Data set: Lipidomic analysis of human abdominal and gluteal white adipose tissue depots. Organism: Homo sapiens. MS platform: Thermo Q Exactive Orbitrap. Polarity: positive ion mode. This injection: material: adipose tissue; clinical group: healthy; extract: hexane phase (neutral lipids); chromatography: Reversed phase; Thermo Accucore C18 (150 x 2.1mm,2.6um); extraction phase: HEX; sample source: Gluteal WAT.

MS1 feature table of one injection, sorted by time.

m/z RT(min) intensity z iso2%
344.2435 1.03 1.0e5 - -
281.2117 1.03 9.1e4 - -
358.2593 1.03 8.9e4 - -
295.1536 1.03 8.1e4 - -
513.4199 1.03 7.7e4 - -
867.7846 1.03 7.4e4 - -
342.2643 1.03 6.9e4 - -
279.1959 1.03 6.8e4 - -
388.2700 1.03 6.7e4 - -
281.1387 1.03 6.4e4 - -
558.9059 1.03 6.4e4 - -
360.2754 1.03 6.1e4 - -
326.1967 1.07 4.2e5 - -
375.3224 1.07 4.0e5 - -
330.3372 1.07 3.8e5 - -
286.1444 1.07 2.8e5 - -
392.2651 1.07 2.3e5 - -
372.2389 1.07 9.2e4 - -
400.2704 1.07 8.1e4 - -
740.6044 1.07 5.7e4 - -
332.2072 1.07 4.7e4 - -
257.1750 1.12 5.4e4 - -
298.2020 1.16 7.6e5 - -
310.2019 1.16 4.5e5 - -
326.2332 1.16 2.3e5 - -
293.1752 1.16 1.9e5 - -
269.1753 1.16 1.3e5 - -
297.1700 1.16 9.7e4 - -
376.2705 1.16 9.5e4 - -
280.8385 1.16 5.3e4 - -
342.2281 1.21 2.7e5 - -
425.3166 1.21 1.0e5 - -
314.2330 1.21 8.7e4 - -
353.1947 1.21 7.4e4 - -
302.1968 1.21 7.2e4 - -
890.8200 1.21 4.0e4 - -
637.4516 1.25 7.7e4 - -
368.8230 1.25 6.5e4 - -
668.5475 1.25 6.1e4 - -
307.2485 1.25 6.1e4 - -
268.8650 1.25 6.1e4 - -
283.1910 1.30 4.9e5 - -
325.2015 1.30 2.5e5 - -
300.2175 1.30 2.1e5 - -
343.2486 1.30 4.6e4 - -
323.2223 1.34 3.6e5 - -
368.2804 1.34 1.4e5 - -
299.1761 1.34 9.8e4 - -
348.2387 1.38 1.5e6 - -
309.2066 1.38 5.4e5 1 -
356.2439 1.38 3.4e5 - -
384.2753 1.38 1.1e5 - -
666.4729 1.38 8.8e4 2 -
557.9166 1.38 4.7e4 - -
284.8502 1.43 9.4e4 - -
284.9084 1.43 7.0e4 - -
267.9182 1.43 6.5e4 - -
263.2013 1.43 6.0e4 - -
880.8273 1.43 6.0e4 - -
853.8034 1.43 5.6e4 - -
319.8802 1.43 5.4e4 - -
916.7975 1.43 4.8e4 - -
279.0940 1.43 3.9e4 - -
337.2377 1.47 4.0e5 - -
281.1753 1.47 3.7e5 - -
819.7280 1.47 9.0e4 - -
282.9056 1.47 8.4e4 - -
361.1994 1.47 7.2e4 - -
737.6137 1.47 6.1e4 - -
656.5493 1.47 6.0e4 - -
697.5821 1.47 5.6e4 - -
726.5890 1.47 5.4e4 - -
844.7409 1.47 5.3e4 - -
336.8524 1.47 4.7e4 - -
764.6773 1.47 4.7e4 - -
337.2014 1.52 3.7e5 - -
339.2172 1.52 3.6e5 - -
350.8931 1.52 1.6e5 - -
379.8566 1.52 7.3e4 - -
668.4700 1.52 6.2e4 - -
919.8165 1.52 6.1e4 1 -
741.6447 1.52 5.7e4 - -
646.3813 1.52 5.7e4 - -
297.8982 1.52 5.5e4 - -
255.9447 1.52 5.5e4 - -
315.2536 1.52 4.8e4 - -
331.0026 1.52 4.2e4 - -
293.1754 1.56 1.0e6 1 -
338.2330 1.56 3.8e5 - -
695.4930 1.56 8.8e4 - -
295.8840 1.56 7.3e4 - -
371.2802 1.56 6.4e4 - -
793.7129 1.56 5.4e4 - -
312.2539 1.61 6.2e5 - -
289.1781 1.61 2.3e5 - -
329.2329 1.61 1.3e5 - -
408.8518 1.61 6.6e4 - -
358.2955 1.61 5.8e4 - -
286.9492 1.61 5.6e4 - -
358.2018 1.65 1.6e6 1 -
